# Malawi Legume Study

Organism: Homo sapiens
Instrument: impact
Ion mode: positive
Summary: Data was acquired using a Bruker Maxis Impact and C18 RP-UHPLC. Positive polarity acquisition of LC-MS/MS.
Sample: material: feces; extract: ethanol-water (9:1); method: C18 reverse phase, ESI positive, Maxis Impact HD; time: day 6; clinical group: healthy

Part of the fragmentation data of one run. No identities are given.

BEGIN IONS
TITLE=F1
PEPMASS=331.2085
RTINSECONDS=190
149.0151 1
149.0605 27
173.0799 2
185.1171 1
197.0396 2
217.0754 2
222.1640 2
226.0160 2
232.9992 2
259.0436 3
287.0710 2
293.9723 2
297.2245 2
299.1048 2
307.9762 2
309.0536 2
329.1920 13
331.2080 100
END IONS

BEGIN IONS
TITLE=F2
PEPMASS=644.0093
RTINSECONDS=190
76.9347 11
146.0622 5
206.1147 6
283.1480 4
293.2130 7
304.0488 5
323.0966 6
393.9779 4
457.1692 4
469.0578 4
518.0176 5
548.3400 7
582.0267 11
602.0139 9
602.2238 6
641.0008 18
641.5014 15
644.0139 100
END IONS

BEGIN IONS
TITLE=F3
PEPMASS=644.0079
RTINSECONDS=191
93.0315 4
147.0419 4
178.1267 4
212.1030 7
271.9648 4
274.9324 6
300.0773 5
333.9599 9
383.2845 5
401.1269 5
405.1201 5
571.1185 4
582.0203 5
602.0300 9
614.2515 4
640.9976 12
641.5067 14
644.0089 100
END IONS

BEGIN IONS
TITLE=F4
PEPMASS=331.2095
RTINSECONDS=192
111.0794 2
131.9722 3
149.0594 42
183.0684 3
185.0705 3
225.0470 3
225.0975 3
227.1187 4
251.0833 3
255.0559 4
258.0560 4
258.1731 3
273.1482 3
286.0938 3
287.1242 3
321.3921 3
329.1924 11
331.2098 100
END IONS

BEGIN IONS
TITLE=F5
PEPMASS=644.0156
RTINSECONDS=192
163.1113 3
178.0596 3
214.0995 4
248.1277 3
306.9968 4
338.1087 3
453.9894 3
463.4645 4
471.3009 3
514.1528 3
539.9827 3
543.3549 4
562.0177 5
602.0109 11
641.0100 11
641.5277 5
642.0048 5
644.0150 100
END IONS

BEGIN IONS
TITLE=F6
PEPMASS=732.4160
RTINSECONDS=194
168.0671 10
216.0890 11
240.0886 27
288.1057 18
301.1155 10
306.1194 65
318.0172 11
324.1267 50
355.2630 33
401.2148 12
464.1281 10
591.3843 10
606.0078 11
608.7103 10
612.6928 11
622.0305 21
715.4086 13
732.4137 100
END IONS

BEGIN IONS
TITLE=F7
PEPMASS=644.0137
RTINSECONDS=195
105.0704 5
204.9624 5
320.0797 6
369.1849 7
373.9627 6
413.0094 6
420.2866 5
451.1628 5
518.3082 8
560.9005 6
566.3389 6
584.3446 5
602.0198 16
622.0126 6
637.6513 6
640.9965 12
641.5023 7
644.0127 100
END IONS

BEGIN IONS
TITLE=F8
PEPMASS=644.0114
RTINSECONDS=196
124.9904 5
195.0457 5
247.9346 8
288.1016 6
313.9758 7
430.2933 6
460.9991 7
497.0269 5
540.0077 5
566.3387 8
584.2199 5
584.5184 5
602.0165 18
622.5556 5
631.3014 6
641.0148 7
641.5143 8
644.0111 100
END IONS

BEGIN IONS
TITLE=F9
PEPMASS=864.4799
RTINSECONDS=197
126.0549 14
138.0571 50
139.0581 9
168.0624 71
181.1002 18
186.0779 21
199.1827 15
204.0869 38
312.1914 9
358.1234 9
366.1370 100
367.1412 16
527.2784 9
534.2817 8
658.3849 25
659.3819 13
702.4057 12
731.2731 10
END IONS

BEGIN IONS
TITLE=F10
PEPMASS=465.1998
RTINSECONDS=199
103.0367 8
149.1361 8
166.0659 8
289.0887 9
299.1476 13
308.1122 8
324.1151 11
325.1645 7
325.9270 7
345.2733 7
388.8260 8
424.9476 7
431.1771 7
432.2775 9
433.6633 12
446.8849 8
463.3008 9
465.1964 100
END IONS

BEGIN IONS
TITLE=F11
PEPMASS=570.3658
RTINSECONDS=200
126.0545 16
133.1026 8
144.0661 24
152.0574 9
162.0373 15
162.0773 100
163.0834 10
164.0551 9
183.1493 9
283.0837 10
337.2400 10
378.1155 10
424.1094 10
469.0788 10
495.5366 9
550.7880 12
568.7541 9
570.3660 30
END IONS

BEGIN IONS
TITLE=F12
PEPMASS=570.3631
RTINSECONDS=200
96.0480 9
137.0634 6
144.0322 8
144.0635 9
162.0751 100
163.0785 8
174.0760 7
180.0871 22
272.1232 6
310.0130 8
319.1083 7
337.2594 6
347.1440 6
355.2595 20
365.9603 6
473.3112 7
568.0644 6
570.3594 46
END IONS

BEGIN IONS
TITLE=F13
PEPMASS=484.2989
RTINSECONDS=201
156.0774 15
161.0557 7
172.0979 8
175.1023 8
195.1107 6
231.1087 7
269.9377 6
291.0424 8
337.1001 13
415.1221 7
422.2479 6
433.6631 6
450.7631 7
465.1748 10
467.0924 7
482.2374 8
482.2944 11
484.3006 100
END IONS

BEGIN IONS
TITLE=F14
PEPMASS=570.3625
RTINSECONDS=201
96.0439 5
126.0554 11
144.0634 11
162.0753 100
163.0745 8
180.0871 18
245.0092 6
245.1307 5
319.2514 5
355.2666 12
356.2679 5
373.2831 13
387.1809 5
430.9710 4
448.1627 7
453.3102 5
465.2502 4
570.3679 39
END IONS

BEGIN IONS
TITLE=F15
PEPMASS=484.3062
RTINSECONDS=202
76.0391 34
135.1156 29
143.0913 29
156.0758 100
159.1197 29
181.1022 30
283.7698 35
287.1546 34
338.1307 29
362.6848 30
387.9593 33
394.9893 29
402.9871 33
420.2266 29
429.2981 33
438.2804 41
461.6584 33
481.8754 35
END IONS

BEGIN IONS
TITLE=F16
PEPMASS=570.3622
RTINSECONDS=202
96.0447 11
126.0456 6
144.0650 15
162.0744 100
163.0809 16
180.0862 29
199.0116 6
226.1232 6
259.0764 6
295.2097 7
319.9140 7
355.2687 21
430.1023 7
448.1592 7
473.3294 7
477.0324 8
547.0381 6
570.3647 52
END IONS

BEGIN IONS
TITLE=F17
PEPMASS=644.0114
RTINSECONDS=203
86.0611 4
215.1390 5
247.9313 7
267.9402 4
286.9558 5
303.0591 4
327.0023 4
344.1888 7
497.3855 6
518.0076 5
533.2952 5
543.2320 5
599.9465 6
602.0234 15
628.3597 7
641.0039 30
641.1784 6
644.0068 100
END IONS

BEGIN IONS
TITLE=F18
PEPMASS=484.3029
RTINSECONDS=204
114.1016 8
140.0311 11
143.0031 8
151.1190 8
168.1084 12
173.0770 8
239.1760 8
250.1416 8
255.1557 7
316.1353 9
347.1522 10
360.0116 9
377.2656 8
411.1541 9
413.3168 11
438.2900 9
461.9174 8
484.3000 100
END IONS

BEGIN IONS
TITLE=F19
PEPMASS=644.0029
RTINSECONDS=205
171.1169 4
183.1160 4
207.9238 4
209.1580 3
212.9185 3
265.9491 3
332.1238 3
412.2891 3
440.1526 3
554.6642 4
582.0145 3
602.0193 13
622.0324 6
640.3246 3
641.0024 23
641.5118 5
642.2991 4
644.0100 100
END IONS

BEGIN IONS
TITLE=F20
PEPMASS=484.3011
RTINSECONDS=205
110.0709 16
113.0857 7
143.0867 9
156.0803 7
157.0817 10
177.0505 7
197.0053 7
215.0226 7
229.1897 7
294.1945 8
354.1077 9
420.2896 8
438.2986 24
442.5269 8
466.3048 14
482.2263 7
482.2945 13
484.3023 100
END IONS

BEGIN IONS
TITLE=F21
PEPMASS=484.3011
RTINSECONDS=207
131.0273 6
140.0367 6
147.1147 6
148.0795 6
157.0813 9
159.0891 7
197.1334 7
210.0450 6
271.0174 6
346.1133 6
348.1004 8
354.1386 7
420.2844 10
428.2844 6
431.2441 9
438.3007 8
466.2823 12
484.3055 100
END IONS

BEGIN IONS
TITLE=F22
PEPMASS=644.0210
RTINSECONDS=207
246.9167 3
263.9977 3
276.7208 3
327.1038 3
328.8996 3
404.0025 3
415.3043 4
430.2145 3
514.1862 3
555.3282 3
602.0222 10
628.3706 5
640.9426 3
641.0050 20
641.5042 4
642.0225 4
642.2876 4
644.0128 100
END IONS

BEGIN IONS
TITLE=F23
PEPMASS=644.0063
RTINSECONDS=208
163.0295 3
286.0518 3
351.9601 3
366.1405 3
399.0988 3
467.5701 3
535.0593 3
548.2580 3
562.0083 6
567.3468 3
567.5138 3
602.0234 14
640.2530 3
641.0026 19
641.3475 3
641.5193 7
642.2368 3
644.0117 100
END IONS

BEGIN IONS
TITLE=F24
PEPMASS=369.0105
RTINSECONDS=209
111.0989 48
149.0605 50
207.0705 52
215.9103 56
229.9261 79
243.9327 100
264.9591 50
274.9144 50
276.9915 56
330.8611 63
333.1814 54
333.2210 60
348.3094 63
348.9974 88
351.2284 75
353.0058 88
355.9565 54
367.1602 62
END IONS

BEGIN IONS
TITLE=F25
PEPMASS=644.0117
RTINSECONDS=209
157.1091 5
205.0168 4
303.3182 5
353.1427 6
353.2095 5
417.1834 4
463.1574 4
484.0722 5
499.4779 6
559.5330 5
573.4919 4
582.0190 5
602.0225 8
630.2246 4
640.8724 5
640.9995 29
641.5182 7
644.0134 100
END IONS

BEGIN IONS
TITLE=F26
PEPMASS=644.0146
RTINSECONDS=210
144.0564 5
234.0997 5
237.0617 5
267.9378 7
315.6568 6
317.7368 5
404.9710 5
411.9940 5
490.0190 5
516.2474 7
582.0122 6
602.0283 13
622.0231 7
637.9535 5
640.9714 7
641.0134 15
641.5078 7
644.0170 100
END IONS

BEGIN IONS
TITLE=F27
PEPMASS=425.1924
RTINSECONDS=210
84.0853 11
118.0438 8
136.0752 9
139.0602 100
141.0664 10
152.9926 9
165.0654 14
174.0086 9
178.9774 11
195.0118 9
220.1003 9
231.9937 9
247.1299 9
253.1447 12
279.1251 10
319.2531 9
339.2186 14
425.1947 21
END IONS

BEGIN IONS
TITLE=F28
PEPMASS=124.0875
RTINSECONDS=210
78.0326 3
84.0417 15
124.0866 100
END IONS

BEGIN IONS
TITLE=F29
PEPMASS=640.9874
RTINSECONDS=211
214.1152 32
268.9894 31
328.0031 27
331.1170 26
332.9004 32
384.8712 27
453.0182 32
501.5993 30
520.0333 26
539.8130 26
542.0007 34
542.0312 29
562.0019 26
566.7635 25
583.3181 38
593.3083 28
602.0157 100
637.9849 28
END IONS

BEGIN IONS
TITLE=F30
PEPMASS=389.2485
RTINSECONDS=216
129.0738 5
143.0866 8
156.0898 5
163.1021 6
230.1591 5
311.1007 5
326.1007 5
353.2508 15
354.2537 6
359.1823 4
371.2222 5
371.2593 6
372.2650 6
384.1888 4
387.1902 6
387.2310 19
387.2850 9
389.2484 100
END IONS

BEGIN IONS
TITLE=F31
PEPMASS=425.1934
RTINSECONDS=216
117.9918 6
132.9261 6
139.0605 100
140.0580 9
175.1172 6
182.9974 6
189.0065 7
190.0515 6
233.0112 7
237.0483 7
262.1445 6
262.1999 7
292.0980 9
314.1268 6
338.2302 9
401.2232 7
423.1780 13
425.1894 17
END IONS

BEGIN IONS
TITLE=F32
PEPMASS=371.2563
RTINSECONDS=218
147.1160 87
157.0957 59
159.1172 90
169.0788 52
206.1251 67
218.9200 87
229.9256 54
243.9310 57
245.1561 58
247.9355 70
248.9297 55
249.1891 54
261.1788 52
335.2322 65
348.0140 84
353.2365 77
360.0071 88
371.2518 100
END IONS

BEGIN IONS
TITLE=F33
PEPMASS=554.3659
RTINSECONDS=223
135.1208 9
144.0681 27
162.0763 100
180.0807 11
214.9564 9
223.1426 10
312.8754 9
358.2852 13
375.1969 9
416.9149 11
487.5648 11
489.2084 10
535.3276 11
551.2707 15
552.1915 9
552.2397 9
552.5384 10
554.3661 63
END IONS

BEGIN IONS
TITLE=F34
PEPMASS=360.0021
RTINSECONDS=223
163.0810 64
164.0840 73
165.0933 64
198.1411 82
201.0176 61
214.9929 57
258.0909 77
270.1266 66
274.1115 61
287.1032 68
297.0962 66
301.1487 100
306.2191 73
314.0879 61
326.2268 66
341.1031 61
341.1950 75
355.8823 73
END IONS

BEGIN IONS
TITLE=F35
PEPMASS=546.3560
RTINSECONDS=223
97.0288 8
149.9387 8
156.0747 13
215.0882 8
221.1927 8
249.1590 8
259.7913 8
280.1662 8
294.2110 8
323.0890 8
336.0260 10
337.2513 9
405.0304 9
416.1307 9
447.2898 8
485.9914 9
511.3293 11
546.3516 100
END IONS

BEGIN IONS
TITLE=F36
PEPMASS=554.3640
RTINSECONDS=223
123.0083 6
144.0635 12
162.0759 100
163.0737 8
230.1575 6
233.9544 6
267.0649 6
274.1338 6
299.1206 8
357.2809 10
358.2771 8
401.1963 6
451.1129 6
489.6617 8
497.0268 7
529.0886 6
546.9280 6
554.3584 38
END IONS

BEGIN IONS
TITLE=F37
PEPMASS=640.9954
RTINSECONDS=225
211.1079 22
235.0751 20
293.0819 24
337.2487 19
411.0972 21
475.9554 23
508.1563 19
508.7554 23
537.9928 19
549.2144 19
550.0297 21
577.0729 21
595.9853 27
601.8356 22
602.0218 74
628.2712 21
639.3159 22
640.9985 100
END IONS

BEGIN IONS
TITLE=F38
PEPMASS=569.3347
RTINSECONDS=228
171.1139 14
172.0861 11
185.1013 10
225.1619 11
235.1526 16
253.1550 15
335.2251 26
353.2487 100
354.2508 33
355.2575 23
371.2540 56
389.2710 44
390.2226 11
390.2673 32
391.2736 13
407.2761 23
469.3148 11
472.6812 11
END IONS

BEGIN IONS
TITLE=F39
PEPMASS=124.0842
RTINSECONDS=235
102.9690 8
124.0866 100
END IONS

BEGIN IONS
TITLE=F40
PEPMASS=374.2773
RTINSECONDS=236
119.0856 4
133.1006 6
145.1015 7
147.1151 4
157.1008 4
159.1167 5
173.1331 5
199.1504 5
213.1630 10
241.1950 4
245.1556 5
247.1691 4
261.1839 4
337.2524 6
355.2630 100
356.2664 27
357.2711 4
374.2782 10
END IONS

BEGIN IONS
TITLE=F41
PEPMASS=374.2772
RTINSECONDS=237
95.0849 3
109.1018 4
145.1011 7
147.1172 4
157.0999 4
159.1171 5
173.1302 3
185.1325 3
187.1489 5
199.1462 7
200.1517 3
213.1612 7
227.1768 4
245.1541 4
247.1669 4
355.2634 100
356.2670 29
374.2779 10
END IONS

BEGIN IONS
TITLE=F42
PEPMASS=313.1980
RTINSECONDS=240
85.0249 7
117.0709 7
149.0574 79
153.0701 9
169.1128 10
211.0758 8
221.0786 8
229.0495 9
240.9352 7
255.1650 9
256.1456 8
260.9357 8
266.2115 7
271.1469 9
272.0667 7
282.1129 10
291.1142 13
313.1997 100
END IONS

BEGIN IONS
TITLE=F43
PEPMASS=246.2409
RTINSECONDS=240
88.0741 5
106.0819 5
115.0020 2
124.0857 2
177.0157 3
184.2125 2
186.0059 3
189.1122 2
195.0704 4
197.0885 2
207.1249 3
215.0272 4
222.0061 4
228.2322 12
233.1355 5
246.2413 100
END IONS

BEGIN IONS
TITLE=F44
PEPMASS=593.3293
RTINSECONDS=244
117.9557 3
164.0748 3
170.0360 3
203.0524 5
204.0884 3
219.0621 3
283.1355 3
325.1533 3
343.1659 20
344.1725 8
346.2031 4
349.0988 3
411.2924 3
415.2037 9
474.4045 3
590.2998 4
591.3178 19
593.3282 100
END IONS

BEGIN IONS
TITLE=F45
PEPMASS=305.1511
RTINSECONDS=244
116.9824 9
118.9075 9
133.0991 11
147.1160 14
158.9953 34
171.1257 8
177.0071 38
214.1718 12
229.1144 8
233.1051 8
251.0807 9
269.1036 20
274.1262 10
281.1269 8
287.1390 17
296.1396 13
299.1962 8
305.1482 100
END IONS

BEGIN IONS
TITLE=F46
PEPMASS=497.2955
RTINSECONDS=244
127.1098 9
130.0742 9
165.0938 15
169.1251 15
173.1348 14
235.2044 9
239.1765 14
243.1972 8
285.1803 9
301.0809 10
306.0409 8
329.1714 9
365.2213 9
381.3206 19
399.3251 100
400.3214 24
417.3318 38
495.2882 11
END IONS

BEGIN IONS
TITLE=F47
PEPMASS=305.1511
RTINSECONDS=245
81.0705 16
107.0853 13
121.1040 9
133.0992 14
137.0372 10
147.1092 11
158.9945 27
177.0078 28
189.0076 9
199.0496 10
212.0996 9
224.1337 9
240.1003 8
247.0912 10
259.1717 8
276.1190 9
301.1495 9
305.1492 100
END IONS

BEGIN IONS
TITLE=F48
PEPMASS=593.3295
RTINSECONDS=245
140.0689 3
145.0996 3
283.1495 3
291.1585 3
343.1614 27
344.1748 6
347.1933 3
411.2112 3
415.2016 6
416.2086 3
466.2303 3
467.2391 3
590.2997 4
590.8303 3
591.2292 4
591.2758 5
591.3162 12
593.3308 100
END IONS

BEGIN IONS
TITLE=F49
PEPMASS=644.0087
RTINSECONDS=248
144.8598 7
158.1021 8
169.0282 10
203.1127 7
266.1059 6
311.1220 6
373.6662 6
413.2113 5
447.3391 6
501.1559 6
504.2621 6
602.0192 13
603.0245 6
622.0262 7
622.6758 6
641.0054 25
641.5070 11
644.0098 100
END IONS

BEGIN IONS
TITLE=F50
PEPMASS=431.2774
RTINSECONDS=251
137.0574 5
159.0188 5
175.0247 4
183.0892 5
196.0797 5
197.0165 4
239.1615 5
283.8425 4
292.0688 4
302.1493 6
304.9553 5
307.1386 5
355.2575 10
356.2797 5
412.2156 7
429.2249 5
429.2523 7
431.2795 100
END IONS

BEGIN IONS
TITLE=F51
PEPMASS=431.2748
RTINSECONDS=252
145.1019 7
149.1298 7
151.1458 9
199.1499 7
235.9917 7
246.9743 8
253.1929 7
271.1578 8
274.9405 8
295.2343 7
339.9221 7
356.2141 7
397.3016 7
403.0680 8
414.2433 9
415.3226 11
429.2631 100
431.2779 47
END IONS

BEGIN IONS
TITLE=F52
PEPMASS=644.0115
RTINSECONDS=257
118.0844 3
147.0473 5
219.1701 3
263.1256 4
313.2597 4
316.1806 3
399.1537 3
399.3270 9
483.0049 3
494.9942 3
545.2001 5
561.1081 5
582.1909 5
591.6837 3
602.0110 6
640.9990 15
641.5054 8
644.0120 100
END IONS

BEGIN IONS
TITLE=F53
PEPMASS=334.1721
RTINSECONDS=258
95.0838 11
105.0311 12
107.0470 13
123.0592 22
149.0582 100
197.0841 23
215.1781 12
242.1060 13
246.1575 26
247.1369 12
247.1674 18
255.1620 15
268.9519 23
269.0229 11
272.1367 18
299.1982 12
299.2515 11
332.1592 14
END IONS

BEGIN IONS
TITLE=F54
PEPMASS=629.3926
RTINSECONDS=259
159.1198 11
161.1254 11
189.1606 14
363.3105 15
381.3141 100
389.0233 10
399.3293 39
400.3353 18
417.3363 11
447.0323 12
447.2404 10
523.9407 11
557.3438 14
558.3405 13
558.3745 11
575.3581 22
595.3680 11
611.3829 10
END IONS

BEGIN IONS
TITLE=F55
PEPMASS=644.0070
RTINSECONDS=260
115.9594 5
140.0738 5
148.0295 4
159.0283 7
270.9919 5
284.9096 4
285.1429 4
291.1548 4
331.1057 4
356.2685 4
413.3065 4
446.1669 4
575.3624 5
577.8504 4
602.0251 10
641.0046 18
641.2812 5
644.0090 100
END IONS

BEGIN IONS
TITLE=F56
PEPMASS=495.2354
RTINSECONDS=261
75.0427 8
185.1234 7
203.1209 8
209.9548 6
235.0337 6
253.0961 8
289.9420 6
294.1174 9
302.0135 6
324.1082 9
386.0663 6
397.2742 100
398.2729 20
417.3259 12
434.5215 6
470.7274 8
478.2109 7
487.9521 10
END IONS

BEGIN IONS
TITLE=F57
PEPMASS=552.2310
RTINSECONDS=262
269.1135 11
331.1455 7
357.2703 8
375.2883 14
395.2273 34
396.3760 8
413.1961 10
413.2385 81
414.2381 10
431.2499 30
432.2458 9
449.2581 14
462.2733 7
493.1962 51
511.1996 30
512.2217 9
529.2130 100
530.2153 29
END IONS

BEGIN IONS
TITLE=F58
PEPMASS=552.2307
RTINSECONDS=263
135.1163 6
201.1638 7
281.1136 9
322.3635 5
395.2285 14
413.2352 51
414.2437 14
431.2430 18
432.2469 6
493.1901 15
511.1987 18
512.2122 8
529.1614 9
529.2142 100
530.2140 23
531.2221 6
534.2397 5
552.2266 6
END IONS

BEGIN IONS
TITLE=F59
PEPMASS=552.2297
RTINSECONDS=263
163.1504 5
251.0880 6
269.1054 5
295.1178 4
395.2238 10
396.2245 5
413.2392 27
414.2435 8
431.2478 10
432.2532 4
449.2576 5
493.1906 10
511.2015 26
512.2163 4
529.2155 100
530.2153 22
531.2150 8
552.2318 4
END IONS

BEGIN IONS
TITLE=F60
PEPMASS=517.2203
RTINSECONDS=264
142.9380 100
144.0807 6
171.0957 7
195.1737 7
224.0661 7
236.1599 6
261.1308 9
293.2220 7
341.1174 11
397.2762 8
438.3265 6
480.7354 7
481.3163 6
493.8589 7
499.3299 8
515.0290 7
515.3094 9
517.2219 48
END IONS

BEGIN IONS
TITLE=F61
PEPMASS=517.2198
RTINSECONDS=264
95.0467 8
128.0655 8
138.0610 6
142.9380 100
162.1100 10
195.9576 7
211.0421 9
224.1234 7
259.2020 7
318.0732 7
319.1332 12
378.2320 6
476.3063 8
485.2228 7
489.1516 7
493.2606 6
506.2993 7
517.2223 52
END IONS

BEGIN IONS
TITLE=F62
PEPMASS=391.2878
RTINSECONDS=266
135.1177 13
175.1123 10
189.1607 14
221.1478 10
229.1932 12
245.1479 16
263.1492 11
264.0123 9
317.1656 9
317.9977 15
355.2637 100
356.2710 14
358.2820 11
360.0005 13
371.2588 10
373.2681 28
374.2790 19
389.2616 11
END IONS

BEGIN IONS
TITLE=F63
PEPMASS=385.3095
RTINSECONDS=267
85.0628 8
129.0884 19
145.0973 9
147.9667 8
159.1132 8
185.1288 9
187.1637 11
213.1668 9
215.0023 9
229.1966 9
231.2008 9
256.2119 10
273.1612 8
368.1188 8
368.3042 13
383.1852 11
383.2679 11
385.3063 100
END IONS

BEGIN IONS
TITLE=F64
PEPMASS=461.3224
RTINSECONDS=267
86.0970 8
151.0734 9
175.1103 7
178.9906 7
187.1456 7
220.1175 12
232.9860 7
243.1732 7
247.9456 8
293.1369 7
352.2269 7
369.4390 8
376.0970 8
408.1407 8
437.2171 12
442.7797 8
459.3312 14
461.3252 100
END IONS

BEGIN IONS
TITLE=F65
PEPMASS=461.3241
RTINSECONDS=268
127.1095 8
162.1160 9
168.0820 9
224.9453 7
229.1353 8
254.2017 9
305.2141 6
311.2770 10
315.0724 7
316.9465 7
318.0958 9
410.2804 7
413.2275 10
430.2997 10
438.0612 7
441.2599 8
447.3245 7
461.3211 100
END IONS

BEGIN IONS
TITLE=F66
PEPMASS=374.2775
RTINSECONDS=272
133.1005 3
145.1006 6
159.1167 6
171.1167 3
185.1319 4
199.1477 6
213.1633 7
227.1795 4
239.1799 10
245.1532 7
254.2026 6
273.1848 4
319.2435 3
337.2527 6
355.2632 100
356.2672 31
357.2692 4
374.2780 11
END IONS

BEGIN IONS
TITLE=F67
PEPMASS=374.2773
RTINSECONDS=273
119.0852 3
145.1011 6
159.1163 6
185.1320 4
199.1486 7
213.1640 7
227.1798 5
239.1796 10
245.1536 7
254.2029 6
273.1847 3
337.2531 7
355.2634 100
356.2666 31
357.2687 4
374.2763 10
END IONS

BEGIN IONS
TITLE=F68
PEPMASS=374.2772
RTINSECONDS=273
119.0855 4
133.1007 3
145.1010 6
147.1161 3
159.1163 5
185.1321 5
199.1478 6
213.1640 8
227.1797 4
239.1799 10
245.1538 8
254.2032 7
273.1846 4
337.2529 5
355.2634 100
356.2669 29
357.2691 3
374.2779 9
END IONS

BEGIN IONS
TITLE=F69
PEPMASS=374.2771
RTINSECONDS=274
145.1010 6
159.1163 6
185.1321 4
199.1486 5
213.1643 6
227.1800 4
239.1792 10
245.1543 8
254.2039 6
273.1831 4
337.2537 5
355.2633 100
356.2672 29
374.2774 10
END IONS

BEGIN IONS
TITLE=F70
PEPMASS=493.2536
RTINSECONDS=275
189.0991 9
209.1243 9
264.0745 8
324.1433 10
366.1573 9
373.2708 9
382.9649 8
393.2102 18
411.2216 21
429.2297 43
431.2521 14
431.2801 15
447.2389 24
465.2514 100
466.2607 50
467.2593 13
483.2546 22
488.2618 9
END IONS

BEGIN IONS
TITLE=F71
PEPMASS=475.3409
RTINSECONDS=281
139.0815 6
166.1454 8
224.9358 6
257.1087 9
380.1674 9
382.1713 6
395.2036 6
413.2372 9
431.2428 13
432.7934 7
436.2134 7
439.3522 6
449.2327 7
450.1595 7
467.2656 12
468.2649 9
472.3496 6
475.3376 100
END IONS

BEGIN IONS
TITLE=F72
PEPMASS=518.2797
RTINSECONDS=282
135.0778 12
213.1642 11
239.1345 12
246.9039 11
299.1665 11
413.2351 14
414.2556 11
431.2491 39
449.2601 41
450.2682 12
463.2723 11
464.2985 12
467.2651 100
468.2635 24
495.2595 26
496.2602 17
511.0105 12
516.3743 13
END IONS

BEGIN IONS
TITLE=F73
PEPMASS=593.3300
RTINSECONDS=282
124.0776 15
180.1021 73
181.1079 6
189.1654 6
212.1253 8
225.9816 13
303.1703 100
304.1714 26
336.9992 6
343.1642 38
344.1891 7
399.3228 7
468.2527 13
552.2344 8
555.2694 6
573.2732 8
591.3133 25
593.3256 28
END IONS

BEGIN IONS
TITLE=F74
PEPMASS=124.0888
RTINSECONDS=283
113.9672 3
124.0860 100
END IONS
